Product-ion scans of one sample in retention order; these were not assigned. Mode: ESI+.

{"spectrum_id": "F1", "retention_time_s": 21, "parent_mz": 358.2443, "peakList": [[59.049,8],[89.057,9],[103.072,12],[133.080,12],[147.096,12],[177.105,7],[221.128,2],[253.154,3],[297.179,2],[341.082,3],[341.204,100]]}

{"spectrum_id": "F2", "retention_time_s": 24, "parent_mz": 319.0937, "peakList": [[94.929,1],[136.940,29],[138.938,49],[218.943,13],[220.900,2],[220.942,27],[234.915,1],[236.916,15],[274.911,2],[319.095,100]]}

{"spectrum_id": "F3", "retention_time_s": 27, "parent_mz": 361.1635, "peakList": [[114.893,1],[120.969,1],[136.938,1],[136.977,6],[147.079,2],[173.095,1],[180.962,1],[237.133,1],[265.159,1],[278.955,14],[279.171,1],[301.115,2],[307.174,3],[316.958,4],[325.183,2],[343.191,4],[344.155,1],[361.160,100]]}

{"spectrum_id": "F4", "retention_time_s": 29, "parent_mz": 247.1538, "peakList": [[55.019,12],[59.053,23],[73.028,16],[97.067,12],[104.995,7],[107.078,6],[110.102,7],[113.061,100],[121.003,19],[131.072,17],[133.065,25],[139.077,9],[157.086,15],[175.132,7],[203.006,11],[229.130,6],[230.145,11],[247.150,72]]}

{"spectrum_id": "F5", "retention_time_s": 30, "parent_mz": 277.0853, "peakList": [[95.088,2],[98.976,4],[149.023,7],[156.935,2],[157.015,6],[194.923,1],[217.032,2],[235.164,1],[277.083,100]]}

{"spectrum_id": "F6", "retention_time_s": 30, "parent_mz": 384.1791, "peakList": [[59.051,2],[89.065,1],[99.090,2],[100.113,3],[175.132,3],[243.118,2],[269.127,4],[284.016,8],[285.127,3],[288.935,2],[293.979,18],[331.162,4],[337.969,12],[339.997,4],[346.014,29],[367.273,16],[384.180,100]]}

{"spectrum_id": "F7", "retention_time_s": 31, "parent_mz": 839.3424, "peakList": [[425.136,34],[453.167,100],[839.340,12]]}

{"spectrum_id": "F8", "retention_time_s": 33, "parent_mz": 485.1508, "peakList": [[124.995,8],[425.122,32],[432.321,6],[485.152,100]]}

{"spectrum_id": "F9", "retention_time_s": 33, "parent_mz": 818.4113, "peakList": [[119.086,12],[135.080,3],[267.124,2],[281.138,6],[387.181,27],[404.208,14],[415.212,100],[432.239,49],[818.413,26]]}

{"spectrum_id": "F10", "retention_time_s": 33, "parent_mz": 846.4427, "peakList": [[119.085,14],[135.080,5],[281.138,11],[295.118,3],[397.201,3],[415.211,100],[432.237,49],[846.441,19]]}

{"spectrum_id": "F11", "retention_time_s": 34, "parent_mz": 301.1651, "peakList": [[55.018,15],[55.031,5],[113.060,100],[129.008,12],[132.933,20],[147.018,11],[151.013,8],[171.105,11],[180.978,91],[180.999,12],[227.079,8],[241.032,24],[241.097,5],[255.109,61],[257.025,14],[283.114,15],[284.177,15],[301.166,25]]}

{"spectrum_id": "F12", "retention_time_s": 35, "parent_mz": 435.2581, "peakList": [[107.085,2],[119.086,22],[120.089,22],[121.093,6],[135.080,9],[136.083,9],[137.087,4],[183.041,2],[229.001,4],[283.145,4],[284.147,5],[417.218,4],[418.220,100]]}

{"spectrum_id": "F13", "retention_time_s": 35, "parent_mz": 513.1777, "peakList": [[98.975,1],[99.093,3],[124.991,3],[136.993,1],[185.010,2],[215.040,1],[217.053,1],[233.049,3],[235.065,2],[245.034,1],[259.062,3],[277.072,1],[289.075,1],[319.080,2],[379.101,3],[453.158,25],[455.166,2],[513.178,100]]}

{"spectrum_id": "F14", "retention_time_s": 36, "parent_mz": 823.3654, "peakList": [[409.163,25],[437.193,100],[823.370,30]]}

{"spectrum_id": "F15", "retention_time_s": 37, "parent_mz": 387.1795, "peakList": [[69.035,2],[77.040,2],[79.055,2],[93.070,2],[103.055,2],[105.071,69],[119.049,3],[121.065,13],[129.056,2],[147.067,3],[175.015,9],[267.122,5],[275.067,2],[281.102,2],[331.130,22],[369.173,2],[387.184,100]]}

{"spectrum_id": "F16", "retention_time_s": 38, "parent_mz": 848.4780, "peakList": [[119.086,17],[120.089,7],[135.081,4],[281.139,6],[282.143,5],[415.213,70],[416.217,100],[417.220,67],[432.239,31],[433.243,46],[434.246,32]]}

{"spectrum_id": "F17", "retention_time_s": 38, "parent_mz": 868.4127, "peakList": [[453.167,100],[454.171,98]]}

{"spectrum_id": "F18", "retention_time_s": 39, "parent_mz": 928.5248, "peakList": [[415.212,6],[513.181,11],[514.184,12],[514.318,100],[868.371,4]]}

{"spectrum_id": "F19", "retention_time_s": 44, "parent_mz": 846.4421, "peakList": [[119.086,11],[135.080,4],[281.139,9],[295.118,2],[397.202,3],[415.211,100],[432.238,30],[846.442,12]]}

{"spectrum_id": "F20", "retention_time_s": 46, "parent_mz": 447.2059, "peakList": [[119.086,11],[120.089,5],[133.100,8],[134.102,6],[135.079,6],[136.085,5],[149.095,3],[165.031,6],[241.064,3],[255.210,10],[273.218,8],[331.133,6],[353.187,14],[387.188,7],[391.106,10],[391.135,9],[430.229,70],[447.206,100]]}

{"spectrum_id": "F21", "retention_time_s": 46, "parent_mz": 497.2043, "peakList": [[100.113,10],[101.114,5],[119.088,4],[155.016,4],[157.034,3],[169.033,2],[229.057,18],[363.128,23],[398.207,3],[437.190,100],[438.196,6],[439.192,3],[480.191,3],[497.201,84]]}

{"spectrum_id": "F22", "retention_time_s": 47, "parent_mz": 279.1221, "peakList": [[98.976,100],[121.030,5],[129.058,2],[129.066,3],[133.063,4],[147.119,3],[149.022,50],[158.997,65],[159.033,65],[171.037,4],[173.052,6],[196.922,2],[201.046,54],[205.085,3],[219.019,10],[219.055,23],[219.089,12],[237.136,4]]}

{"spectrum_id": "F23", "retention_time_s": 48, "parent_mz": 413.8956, "peakList": [[85.025,4],[88.113,3],[119.086,54],[129.052,4],[133.063,19],[133.100,3],[135.077,20],[159.113,4],[173.098,4],[199.110,13],[261.102,2],[263.124,25],[263.142,4],[279.120,7],[313.119,7],[369.188,4],[397.200,100]]}

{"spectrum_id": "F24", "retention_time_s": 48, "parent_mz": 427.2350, "peakList": [[59.063,28],[100.112,5],[247.146,1],[263.097,4],[344.985,2],[391.297,4],[409.317,3],[427.234,100]]}

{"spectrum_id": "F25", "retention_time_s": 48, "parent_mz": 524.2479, "peakList": [[331.130,12],[339.043,2],[377.092,5],[387.193,7],[395.102,19],[433.160,7],[451.165,100],[507.227,8]]}

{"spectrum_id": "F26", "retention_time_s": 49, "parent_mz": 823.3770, "peakList": [[407.183,3],[408.188,3],[409.172,36],[437.192,100],[438.197,4],[439.197,3],[453.164,7],[454.167,4],[455.161,7],[823.385,42]]}

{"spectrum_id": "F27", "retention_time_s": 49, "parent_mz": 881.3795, "peakList": [[439.204,2],[453.161,15],[467.181,100],[513.183,3],[881.376,23]]}

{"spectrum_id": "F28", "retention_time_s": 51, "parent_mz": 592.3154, "peakList": [[88.077,1],[88.114,2],[100.112,5],[178.118,1],[331.130,2],[387.193,3],[395.105,3],[433.158,2],[451.166,19],[493.210,11],[512.410,1],[512.434,1],[592.316,100]]}

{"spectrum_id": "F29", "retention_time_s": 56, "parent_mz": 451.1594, "peakList": [[119.085,2],[120.088,2],[147.021,2],[165.030,4],[175.017,6],[231.081,2],[275.073,4],[313.119,2],[321.028,2],[331.131,23],[339.037,4],[377.091,10],[387.195,10],[391.165,2],[395.104,38],[433.152,8],[434.178,12],[451.164,100]]}

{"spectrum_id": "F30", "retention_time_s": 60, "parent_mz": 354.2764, "peakList": [[88.076,17],[88.113,100],[98.985,9],[155.048,4],[211.109,5],[267.172,15],[354.275,50]]}

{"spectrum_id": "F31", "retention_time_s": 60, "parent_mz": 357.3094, "peakList": [[59.063,100],[88.074,5],[88.112,12],[89.114,9],[100.114,7],[119.088,7],[130.077,4],[133.066,4],[227.047,11],[228.050,16],[283.108,11],[284.113,32],[321.276,4],[339.238,7],[340.174,42],[340.319,4],[341.015,4],[357.311,98]]}

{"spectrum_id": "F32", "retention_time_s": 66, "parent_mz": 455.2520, "peakList": [[59.062,57],[100.113,3],[337.202,3],[354.204,2],[395.164,2],[455.254,100]]}

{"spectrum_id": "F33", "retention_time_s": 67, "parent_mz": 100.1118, "peakList": [[53.042,4],[55.057,100],[83.087,80],[100.114,65]]}

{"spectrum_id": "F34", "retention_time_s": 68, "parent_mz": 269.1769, "peakList": [[80.975,7],[82.979,4],[98.984,82],[99.988,3],[100.988,100],[155.046,10],[156.053,10],[157.050,19],[212.112,9],[213.114,23],[269.177,53]]}

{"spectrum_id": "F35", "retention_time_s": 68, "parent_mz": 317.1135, "peakList": [[196.928,5],[196.990,4],[256.964,53],[264.239,8],[282.250,21],[300.260,9],[317.113,100]]}

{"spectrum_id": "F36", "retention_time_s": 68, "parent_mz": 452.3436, "peakList": [[100.114,22],[186.156,32],[193.018,22],[197.183,19],[213.157,13],[239.152,37],[289.156,15],[305.138,41],[311.259,100],[381.307,13],[399.290,13],[399.331,27],[417.296,32],[417.328,14],[434.264,42],[435.174,42],[435.326,46],[435.361,19]]}

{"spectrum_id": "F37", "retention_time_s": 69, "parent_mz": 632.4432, "peakList": [[100.113,22],[211.108,4],[267.171,15],[366.276,100],[533.259,4],[632.441,6]]}

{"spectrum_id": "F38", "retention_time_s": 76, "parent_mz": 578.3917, "peakList": [[104.108,2],[184.073,14],[502.329,7],[520.340,100],[578.393,15]]}

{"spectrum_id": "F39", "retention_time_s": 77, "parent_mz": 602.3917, "peakList": [[104.107,2],[184.072,10],[526.329,5],[544.338,100],[602.393,13]]}

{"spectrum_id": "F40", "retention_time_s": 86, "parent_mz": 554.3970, "peakList": [[184.073,38],[478.324,4],[496.339,100],[519.403,3],[537.413,3],[554.392,18]]}

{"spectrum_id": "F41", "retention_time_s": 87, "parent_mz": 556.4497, "peakList": [[89.061,4],[133.086,7],[177.112,4],[221.142,2],[223.170,2],[343.262,2],[371.227,33],[379.285,3],[391.357,4],[405.371,3],[415.282,4],[467.389,3],[485.398,3],[498.347,5],[503.409,16],[521.419,56],[539.428,21],[556.442,100]]}

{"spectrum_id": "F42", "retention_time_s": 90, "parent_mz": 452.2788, "peakList": [[55.060,2],[83.087,7],[100.112,92],[157.103,4],[239.151,3],[279.231,3],[302.221,4],[389.334,17],[399.327,12],[410.216,3],[417.331,12],[435.164,8],[452.281,100]]}

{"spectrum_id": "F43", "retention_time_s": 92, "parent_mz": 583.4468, "peakList": [[104.107,2],[184.073,11],[478.327,8],[496.339,100],[583.448,3]]}

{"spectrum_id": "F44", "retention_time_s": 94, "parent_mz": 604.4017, "peakList": [[184.073,9],[305.245,2],[519.323,4],[528.348,5],[546.355,100],[587.413,2]]}

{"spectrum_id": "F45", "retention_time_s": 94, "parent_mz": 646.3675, "peakList": [[100.113,5],[133.065,2],[133.086,3],[179.113,2],[184.072,3],[279.124,2],[413.202,7],[459.277,4],[460.289,18],[461.288,14],[518.323,2],[519.308,3],[529.261,4],[547.262,9],[547.292,3],[547.355,16],[629.479,4],[646.372,100]]}

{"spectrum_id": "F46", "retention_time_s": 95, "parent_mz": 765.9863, "peakList": [[104.108,3],[459.245,21],[516.660,2],[518.319,100],[765.985,13]]}

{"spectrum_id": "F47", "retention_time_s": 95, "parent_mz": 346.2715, "peakList": [[98.090,3],[98.985,49],[100.118,3],[119.083,7],[141.071,3],[145.101,4],[174.993,36],[176.989,9],[228.997,4],[230.006,6],[251.003,16],[252.999,26],[284.019,14],[286.009,17],[302.036,12],[311.262,5],[329.006,100],[329.085,23]]}

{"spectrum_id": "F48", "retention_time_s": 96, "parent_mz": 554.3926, "peakList": [[104.108,3],[184.074,13],[478.329,8],[496.340,100],[554.394,13]]}

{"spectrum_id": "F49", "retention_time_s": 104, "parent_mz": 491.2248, "peakList": [[117.009,5],[147.018,2],[165.030,10],[183.041,21],[229.002,52],[379.102,14],[435.170,100],[473.360,2]]}

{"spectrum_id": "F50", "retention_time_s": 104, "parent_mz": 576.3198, "peakList": [[100.112,13],[165.031,4],[183.040,12],[229.001,38],[379.107,11],[417.160,3],[435.169,99],[477.216,100],[576.321,97]]}

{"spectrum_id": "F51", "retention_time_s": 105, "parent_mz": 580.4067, "peakList": [[104.107,2],[184.073,11],[504.344,7],[522.355,100],[580.406,15]]}

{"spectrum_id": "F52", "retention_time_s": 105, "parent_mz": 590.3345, "peakList": [[100.113,5],[165.031,3],[183.041,9],[229.002,28],[379.106,9],[435.169,100],[491.231,50],[590.335,76]]}

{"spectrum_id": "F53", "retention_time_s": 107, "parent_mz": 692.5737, "peakList": [[83.089,1],[100.114,12],[104.109,4],[184.072,3],[203.009,1],[279.235,1],[552.320,31],[552.821,2],[557.462,2],[560.289,2],[560.314,2],[575.469,4],[631.306,1],[632.349,1],[634.406,5],[674.424,1],[674.454,1],[692.582,100]]}

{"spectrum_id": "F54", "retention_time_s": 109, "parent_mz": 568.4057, "peakList": [[100.112,3],[184.072,26],[492.348,4],[509.271,2],[510.356,100],[568.408,13]]}

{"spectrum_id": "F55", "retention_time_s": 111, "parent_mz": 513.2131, "peakList": [[250.983,2],[457.151,100],[513.214,38]]}

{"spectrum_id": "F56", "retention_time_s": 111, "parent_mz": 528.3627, "peakList": [[89.062,1],[104.108,4],[131.008,1],[133.085,1],[161.020,2],[219.055,2],[327.198,2],[328.204,5],[329.206,4],[339.295,2],[345.299,2],[353.128,2],[425.262,3],[468.124,1],[469.292,33],[487.200,13],[504.337,1],[528.364,100]]}

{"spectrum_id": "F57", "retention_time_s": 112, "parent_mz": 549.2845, "peakList": [[59.063,93],[104.107,16],[119.085,20],[120.090,8],[133.064,7],[184.073,41],[185.079,14],[398.201,6],[412.182,7],[435.169,13],[437.186,19],[437.197,15],[489.235,7],[490.240,51],[493.227,8],[531.363,17],[532.276,100],[547.526,6]]}

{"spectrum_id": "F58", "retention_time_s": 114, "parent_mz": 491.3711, "peakList": [[117.010,4],[147.020,4],[165.031,8],[183.041,15],[229.002,37],[379.107,7],[417.156,3],[435.169,100],[491.373,10]]}

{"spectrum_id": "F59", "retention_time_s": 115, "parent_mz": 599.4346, "peakList": [[59.062,2],[219.175,3],[319.194,100],[470.232,3],[512.363,4],[526.287,3],[599.430,73]]}

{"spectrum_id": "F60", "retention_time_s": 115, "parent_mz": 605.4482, "peakList": [[59.065,5],[74.095,3],[88.110,4],[102.125,3],[325.211,100],[434.258,5],[485.295,9],[504.237,3],[518.268,6],[522.357,3],[545.181,3],[545.265,2],[547.358,4],[587.459,3]]}

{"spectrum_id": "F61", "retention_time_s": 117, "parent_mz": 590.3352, "peakList": [[88.112,2],[100.112,5],[165.031,2],[183.040,5],[229.002,19],[379.105,4],[435.169,83],[473.262,2],[491.232,19],[532.336,4],[590.334,100]]}

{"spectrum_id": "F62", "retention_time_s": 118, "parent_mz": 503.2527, "peakList": [[83.049,3],[119.085,2],[133.064,2],[156.095,2],[171.119,5],[175.017,4],[184.999,1],[227.047,7],[229.001,2],[257.057,6],[283.107,4],[313.120,37],[369.183,4],[379.105,2],[435.168,6],[447.190,46],[486.290,1],[503.255,100]]}

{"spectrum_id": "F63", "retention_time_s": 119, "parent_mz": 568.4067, "peakList": [[104.108,3],[184.073,11],[492.344,8],[510.356,100],[568.409,14]]}

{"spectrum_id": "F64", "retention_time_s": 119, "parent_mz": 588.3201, "peakList": [[83.086,2],[100.113,22],[244.999,1],[321.028,1],[377.092,5],[433.154,34],[489.217,1],[532.259,3],[588.322,100]]}

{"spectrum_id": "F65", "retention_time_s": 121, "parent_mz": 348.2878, "peakList": [[80.976,2],[83.082,2],[98.984,25],[100.117,5],[113.060,13],[174.985,1],[174.993,4],[176.986,15],[193.101,4],[252.995,23],[254.986,3],[255.000,2],[265.127,3],[307.195,25],[331.000,39],[348.285,100]]}

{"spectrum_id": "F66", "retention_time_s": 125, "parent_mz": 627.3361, "peakList": [[59.068,3],[97.077,63],[100.110,4],[138.091,3],[139.122,19],[524.193,2],[531.253,7],[592.465,5],[609.237,6],[610.218,4],[610.251,6],[627.343,100]]}

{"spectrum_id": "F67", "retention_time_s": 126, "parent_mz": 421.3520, "peakList": [[89.059,20],[101.108,5],[133.080,4],[133.088,6],[151.100,4],[195.117,7],[198.956,11],[239.148,100],[257.004,31],[320.184,13],[322.184,9],[326.047,3],[338.185,24],[338.224,6],[361.064,9],[361.220,68],[386.280,13]]}

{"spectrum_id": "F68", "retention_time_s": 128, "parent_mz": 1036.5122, "peakList": [[119.086,4],[397.200,6],[411.180,3],[531.274,100],[547.267,3],[548.299,44],[1036.507,36]]}

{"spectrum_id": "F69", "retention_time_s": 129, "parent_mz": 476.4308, "peakList": [[83.087,2],[100.112,25],[195.124,1],[295.194,22],[296.198,40],[313.215,1],[355.214,5],[355.254,1],[356.219,15],[356.252,2],[377.330,2],[393.227,2],[416.242,2],[416.271,2],[416.296,1],[459.279,1],[476.431,100]]}

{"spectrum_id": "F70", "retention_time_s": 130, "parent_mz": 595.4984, "peakList": [[279.228,18],[316.201,6],[391.355,11],[405.372,12],[435.345,12],[463.376,6],[475.306,7],[496.342,6],[535.315,9],[535.369,10],[535.452,10],[537.284,7],[541.458,9],[542.463,7],[559.470,67],[560.475,34],[577.480,100],[578.482,10]]}

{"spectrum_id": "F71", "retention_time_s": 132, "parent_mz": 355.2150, "peakList": [[295.195,100],[355.217,10]]}

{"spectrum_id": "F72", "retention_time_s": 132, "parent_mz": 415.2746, "peakList": [[119.084,3],[295.194,100],[355.215,16],[355.252,4]]}

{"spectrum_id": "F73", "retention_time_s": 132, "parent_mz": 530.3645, "peakList": [[86.097,2],[104.108,4],[131.009,2],[274.273,6],[291.293,2],[341.304,32],[347.311,10],[471.299,100]]}

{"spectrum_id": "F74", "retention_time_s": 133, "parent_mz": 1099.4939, "peakList": [[546.342,2],[546.357,2],[547.363,3],[569.228,100],[979.440,4],[1039.584,9],[1068.473,2],[1099.497,31]]}

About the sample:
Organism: Homo sapiens
Clinical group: scleroderma, low risk of PAH
Method: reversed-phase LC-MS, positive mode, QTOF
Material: plasma
Treatment: rest
Title: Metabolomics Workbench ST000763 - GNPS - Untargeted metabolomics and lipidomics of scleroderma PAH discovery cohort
